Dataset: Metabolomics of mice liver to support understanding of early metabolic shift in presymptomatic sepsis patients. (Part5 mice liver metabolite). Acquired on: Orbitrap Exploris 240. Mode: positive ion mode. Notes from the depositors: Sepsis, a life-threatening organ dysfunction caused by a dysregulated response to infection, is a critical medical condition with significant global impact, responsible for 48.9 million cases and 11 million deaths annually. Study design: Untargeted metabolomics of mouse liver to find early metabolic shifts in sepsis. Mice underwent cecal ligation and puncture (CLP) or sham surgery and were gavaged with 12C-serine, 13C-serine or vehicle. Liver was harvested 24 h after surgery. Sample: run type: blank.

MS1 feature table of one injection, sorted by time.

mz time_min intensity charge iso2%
620.364 8.10 3.5e5 - -
241.180 8.10 1.2e5 - -
229.199 8.11 1.2e5 - -
134.959 8.11 9.7e4 - -
137.096 8.11 8.7e4 - -
283.188 8.12 2.5e5 - -
175.148 8.12 1.4e5 - -
84.081 8.12 1.1e5 - -
226.217 8.13 1.7e5 - -
200.237 8.14 3.8e5 - -
253.141 8.14 3.3e5 - -
331.217 8.14 3.1e5 - -
143.070 8.14 3.1e5 - -
111.044 8.14 2.9e5 - -
149.132 8.14 2.6e5 - -
115.038 8.14 1.2e5 - -
151.112 8.14 1.1e5 - -
115.075 8.14 1.1e5 - -
332.860 8.14 9.5e4 - -
177.127 8.15 3.8e5 - -
153.127 8.15 3.4e5 - -
135.117 8.15 3.3e5 - -
149.060 8.15 2.8e5 - -
219.174 8.15 2.5e5 - -
237.185 8.15 2.3e5 - -
243.243 8.15 2.0e5 - -
239.200 8.15 1.9e5 - -
604.369 8.15 1.5e5 - -
167.143 8.15 1.2e5 - -
197.190 8.15 1.2e5 - -
139.075 8.15 1.0e5 - -
294.206 8.16 3.7e5 - -
294.183 8.16 1.5e5 - -
299.162 8.16 1.2e5 - -
282.883 8.16 1.1e5 - -
182.009 8.17 2.4e5 - -
113.096 8.17 1.2e5 - -
195.174 8.17 1.0e5 - -
267.268 8.19 8.2e4 - -
252.172 8.21 2.7e5 - -
425.363 8.21 1.0e5 - -
221.154 8.21 9.8e4 - -
285.206 8.21 8.5e4 - -
223.075 8.22 3.7e5 - -
451.353 8.22 2.7e5 - -
358.222 8.22 2.4e5 - -
356.186 8.22 2.3e5 - -
219.138 8.22 1.4e5 - -
548.504 8.22 9.3e4 - -
344.243 8.23 2.7e5 - -
144.066 8.23 9.4e4 - -
129.127 8.24 2.9e5 - -
217.143 8.24 2.5e5 - -
179.107 8.24 1.2e5 - -
271.227 8.24 1.1e5 - -
115.039 8.24 1.1e5 - -
197.117 8.24 9.2e4 - -
139.112 8.24 7.9e4 - -
711.440 8.25 3.0e5 - -
217.162 8.25 1.7e5 - -
200.173 8.25 1.4e5 - -
366.865 8.25 1.1e5 - -
137.096 8.25 9.6e4 - -
342.170 8.26 2.7e5 - -
296.220 8.26 1.6e5 - -
128.107 8.26 9.9e4 - -
337.075 8.27 3.9e5 - -
299.062 8.27 2.8e5 - -
343.209 8.27 2.3e5 - -
121.101 8.27 1.4e5 - -
447.784 8.29 4.1e5 - -
425.270 8.29 4.0e5 - -
315.093 8.29 3.8e5 - -
452.870 8.29 2.8e5 - -
224.062 8.29 2.7e5 - -
428.891 8.29 2.6e5 - -
454.867 8.29 2.3e5 - -
225.185 8.29 1.5e5 - -
315.290 8.29 1.3e5 - -
217.068 8.29 1.3e5 - -
444.807 8.29 1.2e5 - -
368.425 8.29 1.1e5 - -
290.209 8.30 2.4e5 - -
243.195 8.30 2.2e5 - -
337.271 8.31 3.9e5 - -
87.084 8.31 2.1e5 - -
267.925 8.31 1.7e5 - -
322.952 8.31 1.1e5 - -
244.227 8.31 8.8e4 - -
149.132 8.32 2.2e5 - -
711.942 8.32 1.9e5 - -
294.920 8.32 1.1e5 - -
167.143 8.33 3.6e5 - -
267.157 8.33 2.8e5 - -
279.195 8.33 2.6e5 - -
111.080 8.34 1.0e5 - -
248.901 8.34 9.8e4 - -
153.127 8.35 3.2e5 - -
315.157 8.35 2.7e5 - -
88.112 8.35 1.4e5 - -
